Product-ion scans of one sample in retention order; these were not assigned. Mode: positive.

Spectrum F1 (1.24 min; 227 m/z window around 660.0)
idx,m/z,Relative intensity
1,302.869,226
2,164.921,1000
3,142.939,905
4,133.028,251
5,118.087,276
6,115.039,257
7,111.044,331
8,104.073,437
9,101.062,323
10,99.048,277
11,97.032,275
12,95.054,330
13,90.060,663
14,85.035,318
15,83.057,263
16,69.045,370
17,69.034,244
18,55.018,284

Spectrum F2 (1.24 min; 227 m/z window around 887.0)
idx,m/z,Relative intensity
1,426.789,302
2,378.854,241
3,324.851,294
4,302.869,476
5,284.871,210
6,262.889,275
7,257.934,199
8,252.978,175
9,164.921,1000
10,142.939,820
11,133.028,266
12,115.039,220
13,111.044,203
14,104.073,200
15,99.048,216
16,90.060,787
17,85.035,185
18,76.042,222

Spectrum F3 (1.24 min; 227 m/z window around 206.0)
idx,m/z,Relative intensity
1,137.030,283
2,119.019,1000
3,110.060,180
4,101.011,307
5,99.048,188
6,97.080,186
7,96.049,222
8,95.065,234
9,85.035,242
10,81.052,296
11,70.065,180
12,69.045,198
13,69.034,221
14,68.997,184
15,56.050,233
16,55.055,193
17,55.018,257
18,53.039,178

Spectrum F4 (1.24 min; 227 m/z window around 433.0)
idx,m/z,Relative intensity
1,373.234,86
2,355.223,200
3,337.212,320
4,228.160,451
5,227.176,78
6,211.153,125
7,210.149,1000
8,142.939,101
9,111.044,92
10,100.116,161
11,95.054,87
12,91.060,100
13,83.068,93
14,83.057,125
15,79.059,71
16,69.045,288
17,55.055,688
18,55.018,91

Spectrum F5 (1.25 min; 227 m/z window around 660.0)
idx,m/z,Relative intensity
1,302.868,249
2,262.889,161
3,164.921,1000
4,156.955,134
5,142.939,901
6,137.984,194
7,133.028,280
8,111.044,154
9,104.073,136
10,99.048,131
11,95.054,143
12,90.060,282
13,85.035,147
14,83.068,179
15,83.057,116
16,76.042,158
17,69.045,417
18,55.018,131

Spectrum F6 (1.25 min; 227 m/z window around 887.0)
idx,m/z,Relative intensity
1,426.789,405
2,404.806,251
3,400.836,263
4,378.854,348
5,324.850,279
6,306.852,253
7,302.869,463
8,284.871,237
9,275.931,215
10,262.889,323
11,257.933,242
12,252.978,219
13,164.921,1000
14,142.939,876
15,133.028,455
16,104.073,172
17,90.060,573
18,76.042,449

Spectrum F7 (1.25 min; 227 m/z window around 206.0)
idx,m/z,Relative intensity
1,137.030,263
2,119.019,1000
3,110.060,179
4,101.011,301
5,97.079,194
6,96.049,198
7,95.065,216
8,85.035,212
9,84.088,158
10,81.052,326
11,70.065,155
12,69.045,298
13,69.034,204
14,58.065,155
15,56.050,196
16,55.055,164
17,55.018,189
18,53.039,151

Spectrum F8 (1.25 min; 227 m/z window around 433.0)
idx,m/z,Relative intensity
1,373.234,104
2,355.223,241
3,337.212,358
4,275.931,92
5,228.160,471
6,227.176,87
7,211.153,138
8,210.149,1000
9,164.921,97
10,142.939,167
11,111.044,95
12,100.116,164
13,91.060,84
14,83.068,207
15,83.057,119
16,69.045,450
17,55.055,601
18,55.018,79

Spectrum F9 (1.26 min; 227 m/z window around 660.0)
idx,m/z,Relative intensity
1,470.883,84
2,324.850,89
3,302.868,262
4,262.889,131
5,252.978,93
6,248.022,99
7,164.921,1000
8,156.955,135
9,142.939,838
10,137.984,171
11,133.028,291
12,111.044,93
13,90.060,158
14,85.035,84
15,83.068,243
16,76.042,141
17,69.045,456
18,55.018,84

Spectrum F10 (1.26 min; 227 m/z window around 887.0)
idx,m/z,Relative intensity
1,426.789,399
2,404.805,249
3,400.836,240
4,378.854,345
5,324.851,225
6,306.852,217
7,302.868,340
8,284.871,264
9,275.931,208
10,262.889,394
11,257.933,304
12,252.978,236
13,248.022,214
14,164.921,1000
15,142.939,878
16,133.028,584
17,90.060,522
18,76.042,524

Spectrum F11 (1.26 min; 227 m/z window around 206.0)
idx,m/z,Relative intensity
1,137.030,269
2,121.017,141
3,119.019,1000
4,110.060,151
5,101.011,289
6,97.079,148
7,96.049,156
8,95.065,175
9,95.054,141
10,85.035,172
11,83.068,141
12,81.052,279
13,69.045,279
14,69.034,157
15,58.065,137
16,56.050,157
17,55.055,139
18,55.018,171

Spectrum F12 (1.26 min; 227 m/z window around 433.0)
idx,m/z,Relative intensity
1,355.223,214
2,337.212,337
3,275.931,121
4,228.160,437
5,211.153,128
6,210.149,1000
7,177.010,99
8,164.921,124
9,142.939,221
10,111.044,105
11,100.116,246
12,91.060,116
13,83.068,300
14,83.057,143
15,69.045,581
16,59.061,97
17,55.055,702
18,55.018,100

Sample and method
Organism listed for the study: Air samples (PM2.5)
Acquired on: Q Exactive HF-X
Study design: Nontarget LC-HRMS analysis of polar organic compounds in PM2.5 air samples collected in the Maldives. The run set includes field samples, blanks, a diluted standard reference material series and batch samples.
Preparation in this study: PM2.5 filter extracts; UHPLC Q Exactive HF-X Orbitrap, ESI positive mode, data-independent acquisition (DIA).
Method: Q Exactive HF-X Orbitrap, ESI positive, DIA
Study: MCOH LC-Orbitrap HRMS ESI+ POC Dataset
